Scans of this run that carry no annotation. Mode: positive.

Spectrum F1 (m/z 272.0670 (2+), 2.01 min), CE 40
57.034,0.167|69.034,0.091|73.029,0.237|85.029,0.169|97.029,0.176|98.976,0.258|110.013,0.107|110.975,0.097|119.018,0.148|127.039,0.131|128.986,0.060|131.018,0.080|140.023,0.119|146.023,0.150|155.028,0.094|158.996,0.247|161.028,0.139|170.034,0.092|170.996,0.206|176.023,0.071|177.007,0.064|182.034,0.593|182.536,0.067|182.996,0.102|189.007,0.096|191.039,0.896|191.541,0.120|200.044,0.323|201.007,0.156|216.983,0.092|219.018,0.205|261.028,0.153|263.060,0.267|272.065,1.000|279.038,0.077|321.049,0.062

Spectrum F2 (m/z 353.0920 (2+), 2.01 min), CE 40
57.034,0.106|61.029,0.056|69.034,0.089|73.029,0.092|85.029,0.150|97.029,0.141|98.976,0.083|109.029,0.041|110.976,0.050|119.017,0.042|127.039,0.107|140.023,0.063|145.049,0.046|146.024,0.072|152.024,0.062|158.997,0.094|161.029,0.047|170.034,0.072|170.997,0.163|182.033,0.313|182.535,0.044|182.997,0.077|189.008,0.043|191.038,0.368|191.541,0.050|200.045,0.130|201.008,0.126|216.366,0.125|216.392,0.176|219.018,0.117|261.029,0.099|263.061,0.266|272.065,1.000|272.567,0.195|300.966,0.084|353.092,0.894

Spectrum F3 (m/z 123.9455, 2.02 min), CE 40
67.922,0.650|78.034,0.681|80.050,1.000

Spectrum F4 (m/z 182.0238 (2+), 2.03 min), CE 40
55.935,0.284|71.930,0.192|72.938,0.196|73.946,0.086|87.045,0.041|89.940,0.200|90.948,0.202|91.055,0.058|96.045,0.051|102.948,0.069|104.964,0.047|105.935,1.000|107.951,0.131|117.935,0.106|118.943,0.090|119.049,0.151|119.951,0.042|123.044,0.236|123.945,0.386|125.961,0.072|135.945,0.090|136.076,0.664|136.953,0.062|147.044,0.108|149.961,0.887|163.977,0.081|164.057,0.090|165.055,0.296|167.972,0.396

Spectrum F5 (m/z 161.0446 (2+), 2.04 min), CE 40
53.940,0.158|58.066,0.399|58.996,0.196|59.050,0.129|59.069,0.180|59.074,0.310|60.077,0.168|60.081,1.000|61.085,0.564|69.935,0.089|70.942,0.097|84.960,0.966|86.990,0.154|90.948,0.152|96.938,0.174|97.029,0.099|102.056,0.124|102.970,0.122|103.940,0.456|105.004,0.090|105.070,0.076|113.024,0.124|114.948,0.111|116.017,0.392|120.066,0.142|121.950,0.200|126.055,0.106|132.959,0.118|132.979,0.198|143.002,0.076|144.011,0.081|144.065,0.122|146.975,0.149|146.995,0.079|147.966,0.099|216.613,0.110

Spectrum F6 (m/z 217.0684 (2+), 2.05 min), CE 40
55.935,0.209|72.938,0.191|90.948,0.143|102.948,0.132|105.034,0.165|114.984,0.157|116.071,0.291|126.091,0.124|130.979,0.246|132.958,0.260|138.994,0.437|140.964,0.163|144.959,0.210|154.087,0.173|158.974,1.000|160.917,0.121|170.914,0.300|171.014,0.177|172.097,0.347|172.990,0.118|173.998,0.143|176.984,0.296|177.957,0.306|183.913,0.366|186.970,0.257|188.924,0.380|189.025,0.147|198.984,0.286|199.944,0.134|201.923,0.181|202.963,0.487|203.016,0.122|217.067,0.731|300.943,0.118|300.980,0.135

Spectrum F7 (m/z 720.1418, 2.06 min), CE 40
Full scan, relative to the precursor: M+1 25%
111.058,0.552|116.126,0.538|177.827,0.631|187.125,0.597|212.104,0.605|283.348,0.660|300.970,1.000|363.288,0.598

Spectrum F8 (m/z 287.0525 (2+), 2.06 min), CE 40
55.935,0.097|57.034,0.155|69.034,0.235|73.029,0.103|81.034,0.165|85.029,0.622|97.029,0.231|98.976,0.328|99.044,0.114|110.013,0.105|119.018,0.228|124.991,0.235|127.039,0.367|128.023,0.156|143.002,0.206|145.050,0.198|158.997,0.180|161.013,0.121|161.027,0.100|165.014,0.106|170.997,0.170|174.019,0.217|183.024,0.133|186.992,0.112|191.040,0.174|197.021,0.315|200.045,0.154|205.003,0.163|206.026,1.000|216.924,0.291|216.951,0.198|248.993,0.125|287.053,0.547|291.003,0.303|300.967,0.144|411.045,0.131

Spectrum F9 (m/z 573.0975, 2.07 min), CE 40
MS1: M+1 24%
98.976,0.562|110.976,0.261|116.998,0.105|124.991,0.278|128.986,0.192|143.002,0.393|152.986,0.139|157.057,0.131|158.997,0.385|170.997,0.391|182.997,0.264|185.012,0.146|186.992,0.149|189.008,0.192|201.008,0.529|205.002,0.122|215.985,0.295|216.010,1.000|219.018,0.365|243.019,0.197|261.028,0.528|291.003,0.218|300.961,0.340|321.047,0.224|381.069,0.143|393.034,0.205|426.380,0.127|440.312,0.123|450.879,0.150|555.085,0.330|573.092,0.551

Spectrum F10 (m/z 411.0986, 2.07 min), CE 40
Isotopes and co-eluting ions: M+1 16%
98.976,0.072|101.009,0.105|110.964,0.041|113.009,0.046|119.020,0.057|124.992,0.060|129.003,0.142|136.061,0.047|143.019,0.268|145.035,0.052|147.013,0.081|155.019,0.182|161.030,0.112|167.020,0.174|169.035,0.051|173.030,0.094|179.019,0.087|185.030,0.290|197.030,0.094|203.042,0.060|205.002,0.059|215.041,0.070|227.041,0.079|245.051,1.000|246.053,0.129|249.046,0.112|257.052,0.073|263.061,0.114|275.062,0.141|291.002,0.088|300.962,0.069|305.073,0.140|335.083,0.076|365.093,0.177|411.097,0.094

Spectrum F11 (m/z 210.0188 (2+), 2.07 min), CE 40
55.935,0.225|71.930,0.085|72.081,0.041|72.938,0.074|73.946,0.053|89.940,0.073|90.948,0.113|105.935,0.274|106.026,0.093|111.008,0.080|117.935,0.060|123.946,0.061|129.018,1.000|130.980,0.094|131.951,0.055|132.065,0.040|132.958,0.047|139.003,0.358|144.958,0.125|144.998,0.055|147.029,0.557|149.961,0.749|157.013,0.450|162.969,0.083|163.977,0.064|164.071,0.057|166.048,0.341|167.972,0.299|175.024,0.457|183.913,0.094|193.035,0.075|196.921,0.040|201.923,0.043|216.421,0.251|300.961,0.073

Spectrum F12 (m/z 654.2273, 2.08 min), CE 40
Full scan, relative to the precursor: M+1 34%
100.890,0.432|300.860,0.544|300.931,0.643|300.980,1.000

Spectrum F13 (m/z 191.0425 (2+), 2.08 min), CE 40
55.935,0.182|62.061,0.115|70.959,0.197|72.938,0.190|83.930,0.137|85.029,0.120|90.948,0.248|98.976,0.160|100.969,0.106|102.948,0.180|105.935,0.228|114.984,0.463|116.963,0.119|119.018,0.107|123.945,0.099|127.956,0.166|130.979,0.767|132.959,0.162|132.995,0.226|144.958,0.220|145.065,0.127|145.967,0.483|146.023,0.127|148.076,1.000|148.990,0.277|149.961,0.192|158.974,0.293|159.945,0.114|162.969,0.181|163.058,0.121|163.075,0.107|163.977,0.336|167.972,0.099|176.985,0.381|177.957,0.735|216.753,0.146

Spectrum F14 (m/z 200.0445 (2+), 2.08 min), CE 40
55.935,0.102|57.034,0.053|73.029,0.057|85.029,0.099|95.049,0.049|96.053,0.116|97.029,0.072|98.976,0.118|110.012,0.053|110.976,0.115|122.097,0.353|124.047,0.114|127.039,0.050|128.986,0.050|136.112,0.245|140.034,0.055|140.046,0.196|140.107,0.052|141.050,0.662|146.096,0.063|156.074,0.207|158.017,0.071|158.974,0.090|158.996,0.068|159.013,0.071|160.014,0.060|161.028,0.089|164.107,1.000|170.997,0.145|182.118,0.318|183.912,0.174|189.007,0.064|191.039,0.056|201.922,0.101|217.503,0.128|219.018,0.055

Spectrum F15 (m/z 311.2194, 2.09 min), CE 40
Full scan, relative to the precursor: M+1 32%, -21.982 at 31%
71.068,0.046|78.018,0.144|84.045,0.086|181.045,0.112|182.047,0.059|215.980,0.516|220.868,0.074|259.903,0.051|278.873,0.083|294.102,0.073|300.954,0.152|311.219,1.000

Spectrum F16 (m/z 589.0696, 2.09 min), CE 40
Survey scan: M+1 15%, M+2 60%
98.976,0.110|132.959,0.284|144.959,0.181|158.974,0.160|170.975,0.123|170.997,0.131|174.970,0.259|186.969,0.388|198.970,0.428|201.008,0.096|210.971,0.153|216.981,0.207|219.018,0.079|234.990,0.333|261.028,0.147|277.001,1.000|279.038,0.099|289.000,0.081|298.831,0.064|300.950,0.061|306.974,0.194|307.012,0.291|321.051,0.095|337.022,0.240|366.996,0.090|396.172,0.079|397.043,0.261|409.007,0.184|423.085,0.324|427.020,0.176|543.123,0.070

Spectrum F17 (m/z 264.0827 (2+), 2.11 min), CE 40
55.935,0.182|57.034,0.073|61.029,0.067|69.034,0.102|71.930,0.123|72.938,0.316|73.029,0.115|85.029,0.178|89.940,0.137|90.948,0.224|97.029,0.118|98.976,0.068|122.071,1.000|127.039,0.150|131.951,0.074|132.958,0.071|143.019,0.071|144.047,0.294|150.970,0.070|153.040,0.085|155.019,0.100|165.993,0.145|173.962,0.133|174.045,0.181|183.050,0.239|191.971,0.752|203.039,0.074|208.884,0.091|216.776,0.103|217.951,0.118|217.996,0.068|221.538,0.087|227.936,0.085|231.967,0.133|245.050,0.276|245.946,0.303

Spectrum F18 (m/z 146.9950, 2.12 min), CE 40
68.998,0.770|87.008,0.449|113.065,0.164|119.050,0.367|129.018,1.000

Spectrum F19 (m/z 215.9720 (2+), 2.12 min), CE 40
55.935,0.726|62.415,0.199|71.930,0.223|72.081,0.503|72.938,0.584|84.081,0.419|89.941,0.237|90.948,0.336|102.948,0.213|105.935,0.181|114.091,0.203|131.951,0.493|132.959,0.254|144.958,0.237|149.961,0.306|156.958,0.169|156.979,0.230|157.966,0.173|170.030,0.313|170.081,0.174|170.915,0.331|174.969,0.249|185.901,0.748|186.970,0.179|188.925,0.444|197.962,0.185|198.076,0.204|198.113,0.216|198.983,0.213|201.933,0.307|202.965,0.303|203.912,0.713|214.225,1.000|214.251,0.780|215.972,0.396|300.949,0.409

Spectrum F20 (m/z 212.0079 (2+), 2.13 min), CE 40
55.935,0.124|56.966,0.172|57.034,0.100|59.050,0.156|85.029,0.132|89.008,0.317|92.992,0.154|98.013,0.332|101.997,0.735|103.039,0.268|110.060,0.490|111.002,0.713|111.092,0.252|120.007,0.125|125.000,0.264|134.005,0.653|135.002,0.245|140.986,0.116|143.011,0.129|144.008,0.419|144.997,0.144|147.992,0.393|149.989,0.102|156.997,0.843|158.995,0.350|166.003,0.126|166.086,0.135|168.000,0.116|170.994,0.108|177.007,0.187|180.000,1.000|189.005,0.345|202.987,0.141|217.794,0.390|248.993,0.135|300.959,0.101

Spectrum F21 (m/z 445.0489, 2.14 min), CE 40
71.105,0.068|134.958,0.097|164.970,0.062|176.969,0.129|188.969,0.146|200.970,0.124|212.970,0.066|217.190,0.357|217.216,0.201|218.980,0.155|236.990,0.406|274.062,0.082|279.001,1.000|280.006,0.090|300.953,0.201|309.010,0.177|399.041,0.225

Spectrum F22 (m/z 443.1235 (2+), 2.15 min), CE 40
73.029,0.104|85.029,0.110|97.029,0.077|127.039,0.109|131.018,0.071|134.975,0.055|145.050,0.050|146.023,0.085|155.029,0.084|158.997,0.109|162.970,0.061|170.997,0.075|182.033,0.207|182.997,0.058|191.039,0.296|198.969,0.050|200.045,0.133|201.008,0.066|206.960,0.063|217.165,0.130|217.191,0.092|219.019,0.098|234.990,0.054|261.028,0.089|263.060,0.054|272.065,1.000|272.567,0.170|274.987,0.062|277.000,0.225|281.070,0.126|300.954,0.058|307.012,0.108|321.050,0.062|336.987,0.070|362.097,0.337|362.598,0.079

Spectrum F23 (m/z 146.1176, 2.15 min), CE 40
55.935,0.198|68.998,0.548|72.938,0.180|87.008,0.311|129.018,1.000

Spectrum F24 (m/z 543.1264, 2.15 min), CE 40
55.935,0.023|59.083,0.016|72.938,0.026|89.940,0.021|90.948,0.021|131.951,0.035|144.959,0.033|149.962,0.024|153.036,0.018|164.021,0.020|185.962,0.031|186.043,0.020|186.970,0.021|201.006,0.022|218.040,0.033|218.066,0.086|233.983,0.022|275.991,0.030|300.963,0.038|364.007,0.032|381.081,0.123|382.018,0.080|543.132,1.000

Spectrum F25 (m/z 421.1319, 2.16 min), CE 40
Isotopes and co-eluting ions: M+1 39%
51.941,0.021|72.937,0.035|116.838,0.025|130.978,0.027|180.888,0.035|190.872,0.034|208.883,0.032|220.920,0.032|224.877,0.032|259.080,0.033|264.873,0.029|300.954,0.054|317.780,0.026|358.914,0.052|411.813,0.046|421.131,1.000

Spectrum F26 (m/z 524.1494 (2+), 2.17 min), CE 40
85.029,0.367|87.892,0.098|97.029,0.226|127.039,0.369|136.062,0.150|136.076,0.283|145.049,0.201|146.023,0.129|158.996,0.129|165.055,0.273|182.034,0.362|182.081,0.482|191.039,0.572|191.541,0.121|200.043,0.207|217.261,1.000|261.029,0.193|272.065,0.822|272.567,0.114|300.953,0.242|321.047,0.120|344.045,0.147|347.366,0.126|353.090,0.759|362.095,0.458|392.306,0.120|434.115,0.170|443.122,0.961|443.624,0.307|524.150,0.285|549.559,0.111|577.177,0.112|662.366,0.119|843.860,0.123

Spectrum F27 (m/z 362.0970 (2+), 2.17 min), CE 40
57.034,0.062|62.368,0.067|67.769,0.072|69.034,0.148|73.029,0.177|85.029,0.481|90.948,0.080|91.039,0.081|97.029,0.173|98.976,0.145|127.039,0.325|145.050,0.166|158.997,0.162|161.029,0.132|161.961,0.101|170.997,0.140|182.034,0.229|188.024,0.090|191.039,0.495|191.540,0.074|200.045,0.325|201.007,0.088|217.714,0.266|217.742,0.284|219.019,0.153|259.464,0.070|261.028,0.204|272.066,0.335|279.039,0.114|281.071,1.000|281.572,0.298|291.848,0.069|300.977,0.092|301.081,0.072|362.092,0.110|441.094,0.083

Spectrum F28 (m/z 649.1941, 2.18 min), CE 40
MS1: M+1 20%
300.967,0.307|347.094,0.087|645.305,0.071|649.192,1.000

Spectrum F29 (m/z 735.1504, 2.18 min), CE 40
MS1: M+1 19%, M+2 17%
84.948,0.275|117.908,0.261|125.959,0.246|127.003,0.250|158.997,0.279|275.889,0.307|300.977,1.000|709.990,0.263

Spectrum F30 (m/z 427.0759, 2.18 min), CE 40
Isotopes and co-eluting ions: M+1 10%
81.965,0.054|84.960,0.101|97.029,0.058|98.976,0.854|110.975,0.375|116.986,0.104|128.985,0.208|132.958,0.142|136.061,0.219|140.986,0.151|143.002,0.094|144.958,0.091|144.981,0.117|158.997,0.350|170.997,0.426|174.969,0.076|177.008,0.087|182.997,0.340|189.007,0.183|200.986,0.110|201.007,0.536|219.018,0.316|231.017,0.066|237.029,0.118|243.017,0.265|261.028,1.000|265.022,0.155|273.027,0.102|279.039,0.277|291.037,0.132|300.976,0.077|306.975,0.151|321.049,0.352|351.059,0.110|381.070,0.092|427.075,0.477

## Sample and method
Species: Triticum aestivum
MS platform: Thermo Q Exactive HF-X Orbitrap
Strain: Zhoumai 22
Extract: 80% methanol
Method: positive polarity, C18
Material: grain
Run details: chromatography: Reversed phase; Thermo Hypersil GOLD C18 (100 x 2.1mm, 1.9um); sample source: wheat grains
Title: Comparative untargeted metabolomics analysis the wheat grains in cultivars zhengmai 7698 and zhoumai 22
